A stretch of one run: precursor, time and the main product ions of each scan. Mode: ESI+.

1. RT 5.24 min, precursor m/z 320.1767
Intense (>33%): 146.062, 130.090, 104.052, 98.061, 84.083
Moderate (8-33%): 302.156, 299.370, 279.006, 272.143, 230.003, 229.260, 229.147, 228.097, 225.028, 219.124, 218.069, 217.938, 217.005, 216.019, 214.156, 214.036, 210.144, 210.028, 205.005, 186.003, 176.875, 174.066, 160.903, 147.121, 129.106, 112.024, 111.046, 70.070, 68.977, 61.012, 56.053

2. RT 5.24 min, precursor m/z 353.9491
Intense (>33%): 341.926, 340.929, 285.912
Moderate (8-33%): 335.296, 331.920, 313.928, 312.920, 271.024, 270.790, 270.185, 269.801, 266.102, 264.925, 264.068, 263.723, 262.310, 260.243, 258.080, 257.798, 257.079, 256.066, 255.895, 252.820, 250.101, 248.842, 244.123, 243.965, 186.200, 176.879, 169.828, 162.051, 145.094, 104.054, 95.088, 88.029, 84.086

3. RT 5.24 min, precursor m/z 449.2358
Intense (>33%): 449.233
Moderate (8-33%): 259.151, 175.128
Faint (<8%): 431.229, 378.190, 317.882, 290.929, 286.145, 275.128, 274.128, 257.250, 252.918, 241.143, 234.154, 216.135, 215.107, 213.133, 208.063, 203.116, 176.045, 174.061, 170.214, 158.100, 146.064, 144.075, 116.065, 113.075, 112.088, 100.053, 98.058, 87.106, 84.083, 74.061, 70.061, 60.048, 45.075

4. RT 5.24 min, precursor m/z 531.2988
Intense (>33%): 449.233, 416.227, 398.220, 203.110, 116.070
Moderate (8-33%): 513.298, 495.291, 388.237, 380.205, 370.225, 363.177, 353.205, 352.210, 329.194, 297.168, 287.171, 286.157, 285.133, 284.168, 283.188, 277.775, 277.171, 268.128, 259.147, 242.122, 228.144, 215.150, 210.148, 208.055, 189.099, 176.881, 171.090, 142.866, 135.033, 99.894, 86.099

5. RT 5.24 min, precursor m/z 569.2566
Intense (>33%): 569.262
Moderate (8-33%): 525.208, 311.185
Faint (<8%): 567.467, 548.334, 539.230, 509.944, 495.278, 472.187, 468.533, 438.980, 438.871, 437.938, 435.043, 433.722, 433.219, 432.859, 427.871, 426.285, 425.189, 423.938, 423.675, 416.219, 415.210, 414.718, 398.234, 386.724, 383.762, 345.794, 329.202, 200.055, 197.159, 177.027, 176.881, 86.091, 70.064

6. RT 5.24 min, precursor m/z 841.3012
Intense (>33%): 841.306
Moderate (8-33%): 569.256
Faint (<8%): 838.663, 800.333, 687.192, 647.858, 617.547, 614.175, 613.179, 613.023, 611.930, 611.652, 609.888, 603.650, 602.687, 601.890, 599.716, 598.337, 596.245, 594.630, 552.287, 542.619, 509.218, 502.369, 455.939, 431.331, 413.219, 387.919, 325.248, 323.229, 317.033, 178.879, 174.016, 159.141, 151.042, 58.992

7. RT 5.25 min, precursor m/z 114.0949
Intense (>33%): 114.093, 72.083, 55.054, 44.052, 43.020, 41.041
Moderate (8-33%): 97.052, 91.020, 84.117, 79.059, 68.051, 62.989, 60.045, 53.041, 45.044, 42.033
Faint (<8%): 105.085, 103.916, 103.125, 96.048, 91.971, 90.050, 88.053, 86.073, 83.060, 82.067, 81.879, 80.063, 75.882, 70.029, 66.034, 59.941, 57.993, 56.967, 51.908, 49.079

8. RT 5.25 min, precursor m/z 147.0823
Intense (>33%): 64.927, 44.050
Moderate (8-33%): 133.962, 130.048, 123.125, 119.093, 118.062, 117.030, 114.994, 113.916, 105.959, 104.065, 103.061, 101.018, 91.054, 84.044, 83.063, 77.044, 74.007, 73.085, 72.082, 71.073, 70.053, 69.010, 67.054, 65.041, 61.008, 60.048, 59.946, 58.993, 49.038, 45.962, 45.035, 43.019, 42.033, 41.039

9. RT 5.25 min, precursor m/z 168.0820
Intense (>33%): 95.063
Moderate (8-33%): 109.066, 107.063, 97.078, 68.051
Faint (<8%): 124.092, 83.060, 82.055

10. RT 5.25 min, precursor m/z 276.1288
Intense (>33%): 130.050, 112.044, 102.058, 101.068, 95.065, 84.047, 68.050, 60.047
Moderate (8-33%): 258.857, 235.921, 234.191, 233.168, 224.047, 182.983, 179.848, 178.188, 174.142, 172.806, 172.112, 170.949, 170.057, 168.183, 165.895, 165.061, 156.018, 147.081, 136.038, 122.064, 116.983, 114.966, 109.064, 107.063, 98.978, 97.071, 96.044, 45.042

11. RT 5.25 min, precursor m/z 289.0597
Intense (>33%): 243.046, 214.024, 186.028, 158.036, 140.017, 130.052, 116.018, 112.022
Moderate (8-33%): 244.844, 223.034, 215.060, 210.024, 208.219, 208.040, 206.784, 203.803, 199.050, 176.134, 175.130, 169.897, 169.047, 168.014, 130.862, 118.085, 117.074, 114.126, 101.065, 87.098, 86.095, 84.056, 78.977, 76.026, 70.087, 48.937, 46.005, 43.018

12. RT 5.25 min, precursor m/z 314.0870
Intense (>33%): 289.194, 255.127, 242.131, 240.254, 240.138, 239.888, 239.777, 238.245, 238.050, 229.034, 226.115, 224.912, 215.068, 213.137, 209.930, 209.761, 209.134, 191.043, 186.035, 184.047, 176.125, 167.079, 154.046, 144.866, 136.046, 128.072, 116.070, 103.035, 102.026, 95.084, 70.066, 62.931, 56.058, 51.948, 46.048, 43.005

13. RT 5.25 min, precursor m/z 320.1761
Intense (>33%): 130.092, 104.056
Moderate (8-33%): 278.173, 238.957, 237.913, 237.164, 237.017, 234.137, 232.122, 228.170, 221.155, 219.955, 219.268, 217.140, 216.110, 206.111, 204.048, 203.046, 201.122, 200.934, 199.810, 198.969, 197.825, 195.847, 192.975, 189.945, 175.104, 147.121, 146.069, 129.109, 111.084, 98.063, 84.086, 61.015, 60.078, 46.013

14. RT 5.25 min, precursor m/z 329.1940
Intense (>33%): 98.986, 70.068
Moderate (8-33%): 169.145, 155.084, 127.089, 80.976
Faint (<8%): 297.081, 255.111, 242.170, 241.076, 238.825, 237.138, 235.252, 234.936, 233.742, 232.060, 231.243, 230.129, 229.017, 224.990, 224.139, 223.109, 218.023, 216.904, 205.841, 197.126, 158.971, 154.023, 151.054, 150.059, 142.085, 133.056, 125.080, 77.007, 72.081, 44.936

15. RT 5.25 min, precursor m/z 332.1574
Intense (>33%): 296.125, 254.111, 116.073, 70.068
Moderate (8-33%): 312.038, 303.268, 241.111, 240.293, 238.076, 237.075, 236.159, 233.250, 231.844, 231.271, 224.994, 223.114, 222.958, 216.958, 214.981, 213.096, 211.799, 208.115, 203.112, 193.070, 186.216, 185.124, 170.084, 169.138, 149.065, 136.066, 123.053, 108.092, 97.026, 93.976, 72.088, 60.049

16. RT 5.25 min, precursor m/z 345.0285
Intense (>33%): 304.184, 267.307, 261.944, 260.899, 259.249, 258.116, 256.140, 249.852, 248.275, 244.042, 243.927, 243.020, 240.158, 240.006, 233.959, 233.737, 231.996, 231.237, 231.010, 228.788, 226.927, 226.117, 225.855, 215.953, 203.106, 178.036, 159.084, 150.041, 146.078, 140.108, 136.070, 130.938, 98.985, 70.067, 56.989, 56.062

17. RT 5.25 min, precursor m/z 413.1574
Intense (>33%): 281.111, 213.131, 162.047, 136.064
Moderate (8-33%): 361.173, 298.160, 252.143, 185.103, 125.060, 120.066, 70.066
Faint (<8%): 345.099, 332.953, 316.911, 296.002, 295.142, 284.927, 281.880, 280.129, 278.152, 273.847, 269.725, 267.190, 265.110, 263.101, 262.317, 262.121, 261.928, 260.846, 260.708, 258.175, 229.162, 216.747, 176.885, 156.073, 121.043

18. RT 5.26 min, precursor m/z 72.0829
Intense (>33%): 72.082, 57.062, 56.051, 42.035
Moderate (8-33%): 67.935, 67.815, 67.433, 66.906, 66.577, 65.298, 63.415, 63.118, 62.799, 62.498, 61.851, 60.863, 60.110, 59.856, 59.516, 59.381, 58.853, 55.057, 53.999, 53.002, 51.214, 51.056, 44.900, 44.050, 41.909, 41.029

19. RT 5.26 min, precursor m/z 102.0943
Intense (>33%): 58.067
Moderate (8-33%): 59.074, 43.054, 42.035, 41.038
Faint (<8%): 56.050

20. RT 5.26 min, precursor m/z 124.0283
Intense (>33%): 42.035
Moderate (8-33%): 95.063, 55.056
Faint (<8%): 81.054, 72.083

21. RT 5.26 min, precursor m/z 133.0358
Intense (>33%): 87.031, 72.082, 62.928, 61.011, 44.980, 42.033
Moderate (8-33%): 126.117, 123.912, 118.054, 93.996, 88.967, 85.011, 84.034, 79.056, 78.032, 76.915, 74.084, 73.897, 73.094, 72.957, 71.073, 70.066, 58.996, 58.028, 56.050, 55.030, 49.964, 49.016, 47.980, 46.997, 45.990, 44.055, 43.911, 43.019, 41.039, 40.029

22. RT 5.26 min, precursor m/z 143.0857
Intense (>33%): 97.077, 70.069, 68.052, 44.051
Moderate (8-33%): 110.877, 109.132, 108.070, 101.035, 98.084, 96.045, 93.126, 89.946, 86.912, 84.973, 84.060, 82.996, 80.053, 78.071, 77.963, 77.034, 72.884, 70.891, 65.995, 64.961, 60.961, 59.061, 57.985, 57.071, 56.052, 53.047, 50.900, 47.918, 45.037, 43.055, 42.029, 40.961

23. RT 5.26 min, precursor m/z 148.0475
Intense (>33%): 74.007
Moderate (8-33%): 88.025, 84.081, 46.995
Faint (<8%): 120.014, 102.004, 67.057, 44.980, 42.035

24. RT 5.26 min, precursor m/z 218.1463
Intense (>33%): 85.030
Moderate (8-33%): 159.082, 144.109, 130.049, 113.064, 88.020, 84.046, 74.006, 72.042, 70.067, 60.085
Faint (<8%): 183.051, 175.112, 171.064, 156.064, 145.086, 115.043, 114.057, 112.125, 106.898, 101.078, 100.039, 98.982, 87.048, 82.064, 71.070, 69.058, 57.035, 45.039

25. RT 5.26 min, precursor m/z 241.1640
Intense (>33%): 241.161, 98.976
Moderate (8-33%): 128.112, 84.083, 58.066
Faint (<8%): 223.986, 196.103, 54.986

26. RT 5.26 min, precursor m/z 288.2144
Intense (>33%): 241.165, 175.130, 158.097, 98.982, 86.100, 70.070
Moderate (8-33%): 271.186, 253.180, 252.849, 211.156, 198.767, 197.092, 196.023, 194.128, 190.950, 189.848, 189.098, 188.038, 186.080, 185.103, 184.084, 183.982, 183.004, 181.806, 157.107, 156.118, 130.098, 127.074, 116.077, 115.088, 114.101, 112.089, 99.918, 60.058, 58.064, 45.033

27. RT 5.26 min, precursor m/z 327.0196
Intense (>33%): 98.986
Faint (<8%): 308.990, 278.145, 272.871, 270.220, 265.067, 262.176, 251.042, 240.976, 237.084, 236.907, 235.035, 234.286, 234.120, 233.978, 228.106, 227.832, 227.052, 217.980, 217.783, 217.254, 215.848, 215.029, 211.078, 210.978, 210.093, 209.128, 208.805, 200.131, 196.072, 188.063, 175.117, 130.089, 86.106, 84.041, 70.064

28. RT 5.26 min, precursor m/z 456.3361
Intense (>33%): 456.330, 244.171
Moderate (8-33%): 357.264, 226.164, 185.174, 147.119, 129.101, 98.988, 84.086, 70.068
Faint (<8%): 438.206, 427.912, 385.407, 341.160, 340.914, 340.665, 339.364, 335.772, 332.205, 329.261, 329.110, 295.963, 295.738, 294.281, 293.264, 289.029, 287.069, 260.860, 211.221, 197.819, 184.078, 176.883, 101.106, 86.102, 72.048, 63.912

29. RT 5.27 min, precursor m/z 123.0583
Intense (>33%): 80.050, 42.036
Moderate (8-33%): 123.061, 82.057, 78.037, 53.042, 41.028
Faint (<8%): 120.922, 112.010, 111.059, 108.988, 107.079, 106.031, 105.050, 103.958, 103.055, 96.045, 95.054, 94.071, 93.030, 80.977, 79.046, 77.044, 68.971, 68.050, 65.986, 61.061, 54.013, 52.934, 52.013, 49.923, 47.906, 46.049, 44.013

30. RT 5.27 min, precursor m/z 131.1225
Intense (>33%): 72.082
Moderate (8-33%): 55.056, 43.019
Faint (<8%): 114.095, 60.046

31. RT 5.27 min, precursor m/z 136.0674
Intense (>33%): 136.067, 119.036, 72.082
Moderate (8-33%): 94.044, 92.027, 91.057, 67.030
Faint (<8%): 114.096, 109.057, 107.048, 65.017, 55.055

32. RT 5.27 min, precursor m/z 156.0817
Intense (>33%): 110.073, 93.049, 83.064, 82.054
Moderate (8-33%): 138.058, 119.033, 111.041, 97.029, 96.058, 95.063, 92.029, 85.080, 81.049, 76.038, 72.081, 69.003, 68.052, 66.037, 65.040, 56.967, 56.050, 55.023, 42.036
Faint (<8%): 109.902, 86.098, 79.046, 75.904, 74.026, 72.944, 60.998, 58.030, 54.036, 53.062, 46.927, 44.965, 40.963

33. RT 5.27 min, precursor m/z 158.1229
Intense (>33%): 98.975, 87.047, 84.083, 83.063, 72.082, 70.068, 55.056, 43.019, 42.034
Moderate (8-33%): 140.110, 131.951, 128.067, 127.899, 127.048, 126.077, 123.831, 122.831, 120.911, 119.026, 116.989, 116.005, 115.000, 113.032, 110.073, 98.100, 93.897, 93.045, 84.993, 81.042, 76.000, 71.048, 69.037, 56.052, 44.055, 41.920, 41.041

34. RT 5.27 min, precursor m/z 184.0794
Intense (>33%): 149.036, 125.002, 121.044, 98.988, 86.099
Moderate (8-33%): 166.070, 141.048, 123.050, 111.007, 104.111, 101.974, 101.011, 98.095, 83.000, 71.073, 60.083, 44.050
Faint (<8%): 140.122, 139.052, 138.030, 124.030, 113.017, 110.078, 97.036, 95.048, 93.064, 92.056, 91.052, 87.050, 84.084, 80.012, 72.079, 68.052, 45.035, 43.057, 40.979

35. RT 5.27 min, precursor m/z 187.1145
Intense (>33%): 70.067

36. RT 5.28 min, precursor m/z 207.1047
Intense (>33%): 74.059, 70.067, 60.046
Moderate (8-33%): 120.068, 102.058, 56.051
Faint (<8%): 205.073, 123.057, 116.070, 106.050, 98.063, 86.065, 84.047

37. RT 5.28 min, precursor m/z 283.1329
Intense (>33%): 144.050, 122.078, 81.048
Moderate (8-33%): 265.095, 253.117, 237.028, 203.090, 199.815, 197.173, 195.991, 195.162, 194.922, 194.089, 193.956, 192.014, 185.208, 181.825, 180.090, 176.894, 176.123, 175.944, 174.174, 173.822, 169.149, 168.981, 163.913, 160.904, 156.962, 151.073, 142.031, 139.095, 137.077, 136.061, 123.078, 111.090, 60.045

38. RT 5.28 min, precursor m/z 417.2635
Intense (>33%): 417.263
Moderate (8-33%): 271.186, 175.125, 86.098
Faint (<8%): 399.247, 387.250, 375.239, 288.215, 225.132, 197.134, 158.095, 156.115, 133.098, 116.074, 115.089, 112.091, 70.067

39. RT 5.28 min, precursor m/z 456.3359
Intense (>33%): 417.263, 244.173
Moderate (8-33%): 456.339, 271.188, 225.138, 175.123, 86.099
Faint (<8%): 399.264, 226.164, 185.170, 158.098

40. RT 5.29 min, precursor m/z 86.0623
Intense (>33%): 86.062, 79.046, 75.029, 74.061, 69.051, 67.931, 66.996, 64.955, 61.942, 61.041, 59.991, 58.931, 58.065, 57.058, 56.054, 53.986, 50.914, 46.950, 46.041, 43.948, 41.038

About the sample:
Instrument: ABI Sciex 6600 TripleTOF
Study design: Untargeted metabolomics of MCF-7 breast cancer cells comparing control cells with YEATS4 knockdown cells. The study tests how this histone crotonylation reader affects fatty acid metabolism. Pooled QC samples were also run.
Run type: pooled QC
Sample: chromatography: Reversed phase; ACQUITY UPLC BEH Amide (100 x 2.1mm,1.7um); treatment: quality control; sample source: MCF-7 cell
Study: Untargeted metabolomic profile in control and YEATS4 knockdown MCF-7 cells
